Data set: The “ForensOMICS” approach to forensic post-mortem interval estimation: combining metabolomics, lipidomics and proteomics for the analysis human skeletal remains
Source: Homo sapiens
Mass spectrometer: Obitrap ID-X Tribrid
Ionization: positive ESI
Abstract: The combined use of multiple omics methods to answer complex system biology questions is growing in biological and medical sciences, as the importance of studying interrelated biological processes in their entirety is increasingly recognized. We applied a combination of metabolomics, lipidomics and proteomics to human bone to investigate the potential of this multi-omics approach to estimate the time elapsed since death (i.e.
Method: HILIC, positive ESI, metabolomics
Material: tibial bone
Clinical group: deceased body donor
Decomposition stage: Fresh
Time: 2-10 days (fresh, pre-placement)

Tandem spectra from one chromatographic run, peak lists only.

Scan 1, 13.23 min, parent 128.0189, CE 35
strong (>30%): 51.450 53.410 55.485 57.681 62.486 65.118 65.167 67.790 67.918 70.195 74.087 74.089 77.264 77.420

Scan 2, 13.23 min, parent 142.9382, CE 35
strong (>30%): 56.378 62.736 69.228 70.013 71.131 84.220

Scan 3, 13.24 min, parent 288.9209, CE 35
strong (>30%): 57.070 90.976 171.137 220.933
medium (5-30%): 143.045

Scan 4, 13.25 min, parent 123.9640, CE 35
strong (>30%): 59.052 67.029 80.049 96.043 107.927 112.039

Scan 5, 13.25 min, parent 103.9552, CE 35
strong (>30%): 58.065 62.929
medium (5-30%): 98.974

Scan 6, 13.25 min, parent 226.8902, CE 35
strong (>30%): 55.054 100.112
medium (5-30%): 90.976 99.900

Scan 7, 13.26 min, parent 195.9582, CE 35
strong (>30%): 66.087 75.934 79.958 93.993 120.069

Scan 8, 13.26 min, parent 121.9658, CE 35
strong (>30%): 62.030 62.929 63.037 74.065 80.049 94.065

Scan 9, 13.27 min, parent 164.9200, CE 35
strong (>30%): 56.431 65.824 66.529 76.734 139.453 164.920

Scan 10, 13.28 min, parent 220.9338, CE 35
strong (>30%): 90.976 116.155 132.997 149.912 175.014
medium (5-30%): 56.931 114.137

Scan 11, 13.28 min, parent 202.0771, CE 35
strong (>30%): 202.077
medium (5-30%): 102.091
weak (<5%): 62.943 134.099

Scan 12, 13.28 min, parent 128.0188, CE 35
strong (>30%): 51.457 54.496 67.925 70.910 86.831 98.778 103.912

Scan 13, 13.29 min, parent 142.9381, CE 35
strong (>30%): 58.141 61.232 61.452 65.723 72.301 79.228 91.652 100.475 135.914

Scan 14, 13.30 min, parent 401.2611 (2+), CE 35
strong (>30%): 173.458 173.467 326.866
medium (5-30%): 89.059 133.085 204.747 279.138 301.626 303.706 391.752 397.006 438.312 531.133 728.262

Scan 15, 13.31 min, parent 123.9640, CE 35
strong (>30%): 94.886 96.044 112.038 113.014 114.023

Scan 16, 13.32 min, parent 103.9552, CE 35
strong (>30%): 58.065 62.929 67.100
medium (5-30%): 62.038

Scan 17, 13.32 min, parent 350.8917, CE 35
strong (>30%): 81.664 90.976 125.276 131.381 147.335 147.344 147.354 147.362 147.372 147.381 147.704 173.462 252.422 265.773

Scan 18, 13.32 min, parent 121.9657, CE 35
strong (>30%): 56.939 62.929 77.099 81.095 93.057 105.070

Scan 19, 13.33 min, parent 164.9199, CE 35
strong (>30%): 52.410 62.845 73.174 79.862 85.549 111.055 113.077 164.920

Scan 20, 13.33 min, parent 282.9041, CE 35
strong (>30%): 64.071 89.059 113.142 133.085 155.063 205.927 266.848
medium (5-30%): 168.023

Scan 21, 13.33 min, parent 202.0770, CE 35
strong (>30%): 202.077
weak (<5%): 52.982 59.990 61.962

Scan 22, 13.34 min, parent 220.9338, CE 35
strong (>30%): 90.976
medium (5-30%): 70.086 100.023 107.067 198.823

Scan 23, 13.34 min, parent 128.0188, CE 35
strong (>30%): 104.120 106.865 111.033 125.096

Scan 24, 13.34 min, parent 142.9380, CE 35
strong (>30%): 55.118 55.677 56.687 58.959 68.672 72.133 75.549 79.474 103.818 118.966 122.762

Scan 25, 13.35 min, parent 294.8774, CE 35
strong (>30%): 101.041 164.920
medium (5-30%): 71.992 104.852 119.905 210.999 289.798 291.288

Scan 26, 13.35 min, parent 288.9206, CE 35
strong (>30%): 57.070 90.976 171.137
medium (5-30%): 220.933

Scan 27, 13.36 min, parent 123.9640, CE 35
strong (>30%): 112.039

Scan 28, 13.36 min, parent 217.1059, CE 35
strong (>30%): 55.054 83.049 109.126 111.044 114.117 155.070 217.104

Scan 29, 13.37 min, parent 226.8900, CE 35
strong (>30%): 80.400 85.136 100.112 100.372 121.065 139.782 173.460 210.416
medium (5-30%): 83.779 86.844 95.323

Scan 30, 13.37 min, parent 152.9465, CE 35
strong (>30%): 74.881 88.990 102.021 107.000 130.016
medium (5-30%): 74.910 75.026

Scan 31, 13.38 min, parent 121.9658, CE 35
strong (>30%): 59.998 70.885 80.049 92.926 93.056 94.065

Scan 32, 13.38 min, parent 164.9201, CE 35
strong (>30%): 74.314 81.344 86.127 120.952 125.761 129.457 129.884 135.567 138.903

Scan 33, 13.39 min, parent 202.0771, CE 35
strong (>30%): 202.077
weak (<5%): 96.895 137.967 155.088 161.098

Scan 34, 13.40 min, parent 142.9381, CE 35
strong (>30%): 54.267 61.863 62.543 66.593 68.995 83.338 88.864 95.759 127.357

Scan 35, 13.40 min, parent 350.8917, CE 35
strong (>30%): 89.059 272.919 298.054 346.902

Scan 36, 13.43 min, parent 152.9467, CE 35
strong (>30%): 88.990 102.021 107.000 108.044 130.016

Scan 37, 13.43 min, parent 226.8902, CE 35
strong (>30%): 90.976 100.112
medium (5-30%): 88.048 118.050 134.042

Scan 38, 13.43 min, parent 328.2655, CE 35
strong (>30%): 93.036 98.984
medium (5-30%): 75.026 88.983 89.059 107.909 117.073 121.002 131.056 212.123 328.264

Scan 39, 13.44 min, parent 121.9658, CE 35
strong (>30%): 61.946 73.027 80.049 93.057 94.065 105.069

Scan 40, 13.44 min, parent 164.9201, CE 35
strong (>30%): 53.243 59.181 112.922 117.616 128.241 128.729 142.728 157.015

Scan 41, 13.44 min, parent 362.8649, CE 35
strong (>30%): 164.920 294.877
medium (5-30%): 70.054 82.006 110.139 195.921 312.732 335.375

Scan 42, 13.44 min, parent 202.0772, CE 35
strong (>30%): 202.077
weak (<5%): 123.149

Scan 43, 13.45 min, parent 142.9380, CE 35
strong (>30%): 56.037 58.474 59.029 77.107 84.381 87.367 107.467 119.726 129.770 135.184

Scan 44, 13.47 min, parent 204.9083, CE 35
strong (>30%): 65.930 93.042 119.933 145.050 149.022

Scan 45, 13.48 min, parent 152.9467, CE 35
strong (>30%): 102.021 107.000 108.044 130.016
medium (5-30%): 70.056 151.022

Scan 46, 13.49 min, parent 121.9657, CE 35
strong (>30%): 62.012 73.001 93.057 94.065 99.914 102.915 110.014

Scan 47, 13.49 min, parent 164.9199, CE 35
strong (>30%): 60.047 67.954 81.985 85.102 109.887 132.066 141.045 164.920

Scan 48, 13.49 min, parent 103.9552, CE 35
strong (>30%): 58.065 62.929 88.968
medium (5-30%): 70.022

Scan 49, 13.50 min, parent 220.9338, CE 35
strong (>30%): 90.976
medium (5-30%): 59.933 103.878 134.166 157.203 169.997 188.112 194.822

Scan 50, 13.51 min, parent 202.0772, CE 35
strong (>30%): 202.077
medium (5-30%): 173.457 173.466
weak (<5%): 52.352 57.300 73.470 73.643 78.511 92.936 94.767 109.116 123.644 144.762 188.503

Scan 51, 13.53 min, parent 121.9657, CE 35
strong (>30%): 51.994 53.982 62.929 75.985 79.946 80.049 85.037 85.904 93.057 94.064

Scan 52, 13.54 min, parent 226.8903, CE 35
strong (>30%): 54.064 55.054 71.049 100.112 209.164
medium (5-30%): 53.026 95.862 98.851 186.941

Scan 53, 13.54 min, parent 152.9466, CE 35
strong (>30%): 88.990 102.021 107.000 108.044 130.016
medium (5-30%): 58.936 66.902 118.095

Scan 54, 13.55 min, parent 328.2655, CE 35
strong (>30%): 75.026 93.036 98.984
medium (5-30%): 117.072 134.953 142.885 149.140 176.843 211.776 274.173 317.301

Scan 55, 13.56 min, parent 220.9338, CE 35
strong (>30%): 90.976 173.460
medium (5-30%): 58.835 68.147 70.349 74.046 90.377 93.571 163.340 187.457 218.390

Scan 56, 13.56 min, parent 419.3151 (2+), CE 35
strong (>30%): 147.341 147.350 147.360 147.368 149.023 173.462 227.575 282.904 295.928 307.038 350.892 552.894
medium (5-30%): 188.603 249.233

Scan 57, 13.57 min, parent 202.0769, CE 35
strong (>30%): 202.077
weak (<5%): 69.027 107.117 195.142

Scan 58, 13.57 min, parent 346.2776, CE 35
strong (>30%): 75.026 93.036 117.072 304.230
medium (5-30%): 121.130 124.877 129.969 155.090 204.142 286.219 308.266

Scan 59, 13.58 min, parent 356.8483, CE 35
strong (>30%): 79.081 131.134 157.949 220.934

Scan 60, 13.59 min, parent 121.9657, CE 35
strong (>30%): 62.929 80.049 94.065 103.936
